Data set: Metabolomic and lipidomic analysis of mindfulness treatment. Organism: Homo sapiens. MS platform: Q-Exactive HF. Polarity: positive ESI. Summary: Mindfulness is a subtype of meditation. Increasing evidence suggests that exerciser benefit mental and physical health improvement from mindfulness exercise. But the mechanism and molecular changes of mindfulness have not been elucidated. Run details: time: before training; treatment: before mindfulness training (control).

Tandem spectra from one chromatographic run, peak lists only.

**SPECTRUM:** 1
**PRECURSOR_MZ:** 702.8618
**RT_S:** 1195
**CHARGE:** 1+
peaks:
(90.9769,71)
(158.9637,59)
(226.9506,100)
(338.7859,2)
(362.9255,32)
(415.1674,2)
(421.8587,2)
(430.9115,30)
(453.3444,2)

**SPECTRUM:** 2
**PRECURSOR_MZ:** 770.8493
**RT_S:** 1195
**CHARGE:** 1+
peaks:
(90.9769,88)
(158.9635,68)
(166.0939,4)
(208.9013,8)
(208.9227,8)
(226.9506,100)
(324.9014,4)
(344.0533,4)
(362.9249,29)
(430.9142,34)

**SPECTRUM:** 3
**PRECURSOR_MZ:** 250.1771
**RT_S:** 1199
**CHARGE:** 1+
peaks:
(50.3639,5)
(60.0956,5)
(103.1894,6)
(104.6598,5)
(112.6689,5)
(129.7201,6)
(147.9301,6)
(206.3297,13)
(206.3530,45)
(234.6620,6)
(250.1771,100)

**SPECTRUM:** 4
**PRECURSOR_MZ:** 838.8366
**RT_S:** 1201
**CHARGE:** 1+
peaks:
(83.0860,4)
(90.9770,67)
(158.9635,59)
(223.2069,4)
(226.9511,100)
(319.3464,4)
(362.9256,9)
(376.1769,4)
(430.9118,25)
(498.9027,8)
(566.8887,8)
(684.9510,4)

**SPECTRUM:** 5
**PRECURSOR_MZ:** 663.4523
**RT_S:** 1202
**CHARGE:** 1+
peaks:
(57.0704,14)
(59.9162,3)
(327.0776,34)
(383.1407,38)
(439.2007,48)
(495.2641,100)
(551.3270,21)
(602.0544,4)
(607.3867,37)
(663.4494,31)

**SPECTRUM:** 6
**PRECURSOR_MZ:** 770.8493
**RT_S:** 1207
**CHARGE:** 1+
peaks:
(70.0182,4)
(90.9770,78)
(92.0360,4)
(158.9637,65)
(208.9013,8)
(208.9233,6)
(226.9507,100)
(226.9740,7)
(362.9253,22)
(372.7661,3)
(430.9111,31)
(452.2773,3)

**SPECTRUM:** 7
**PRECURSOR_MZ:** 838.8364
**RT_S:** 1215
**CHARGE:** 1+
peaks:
(90.9769,54)
(135.8307,3)
(158.9635,49)
(226.9509,100)
(351.2657,3)
(358.8113,3)
(362.9247,11)
(427.7904,3)
(430.9154,22)
(498.8985,6)
(566.8899,4)
(629.6475,3)

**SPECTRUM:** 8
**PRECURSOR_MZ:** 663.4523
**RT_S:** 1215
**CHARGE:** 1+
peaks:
(57.0707,9)
(156.8711,6)
(213.7655,5)
(221.1454,5)
(327.0769,47)
(329.6937,5)
(383.1399,43)
(439.2032,50)
(495.2655,100)
(551.3276,23)
(607.3922,37)
(663.4531,30)

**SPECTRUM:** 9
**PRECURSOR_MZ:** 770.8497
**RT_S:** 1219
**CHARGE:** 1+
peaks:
(90.9769,69)
(158.9637,52)
(219.7845,3)
(226.9508,100)
(238.7720,3)
(294.9337,3)
(317.6901,3)
(362.9240,21)
(430.9121,30)
(447.5092,3)
(498.8972,5)
(610.2289,3)

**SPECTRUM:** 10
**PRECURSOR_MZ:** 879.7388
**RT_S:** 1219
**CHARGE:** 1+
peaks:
(64.9220,4)
(69.0703,5)
(81.0702,7)
(83.0859,5)
(95.0856,6)
(109.1009,5)
(230.8576,5)
(374.8854,4)
(500.4262,5)
(550.0065,4)
(879.7386,100)

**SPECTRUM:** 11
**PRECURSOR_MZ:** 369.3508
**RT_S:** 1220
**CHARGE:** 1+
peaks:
(57.0706,4)
(67.0548,4)
(69.0704,7)
(81.0705,17)
(83.0860,4)
(93.0705,4)
(95.0857,28)
(105.0705,5)
(107.0856,8)
(109.1013,17)
(119.0856,7)
(121.1012,6)
(123.1167,5)
(133.1017,6)
(135.1166,21)
(147.1166,23)
(149.1321,14)
(159.1148,4)
(161.1320,27)
(163.1477,4)
(175.1475,7)
(189.1643,4)
(208.9169,14)
(232.9795,5)
(243.2108,5)
(247.2415,4)
(300.9668,6)
(369.3495,100)

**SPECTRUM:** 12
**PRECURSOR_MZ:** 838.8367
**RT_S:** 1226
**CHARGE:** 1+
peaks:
(61.0518,3)
(90.9770,53)
(158.9636,43)
(226.9506,100)
(303.9893,3)
(344.8781,2)
(362.9237,16)
(430.9119,31)
(498.8996,11)
(506.1925,3)
(566.8812,9)
(703.4520,3)

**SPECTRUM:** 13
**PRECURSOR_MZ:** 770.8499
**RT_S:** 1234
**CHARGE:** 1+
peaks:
(80.0648,4)
(90.9770,93)
(158.9633,69)
(226.9509,100)
(362.9240,26)
(375.6594,4)
(430.9120,31)
(498.8972,7)
(594.1223,6)
(767.9409,6)

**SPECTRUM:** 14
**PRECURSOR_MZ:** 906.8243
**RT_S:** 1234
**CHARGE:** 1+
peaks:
(65.0579,4)
(90.9770,41)
(158.9634,47)
(226.9506,100)
(245.8575,4)
(362.9268,6)
(430.9156,17)
(498.8983,15)
(513.8072,4)
(620.3242,4)

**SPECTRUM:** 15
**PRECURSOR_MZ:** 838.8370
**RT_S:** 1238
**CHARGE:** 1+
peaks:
(90.9768,56)
(158.9640,47)
(160.1872,6)
(226.9507,100)
(253.7800,5)
(268.7068,6)
(282.8423,5)
(362.9243,10)
(430.9118,26)
(468.0597,6)
(492.6681,5)
(498.8921,6)
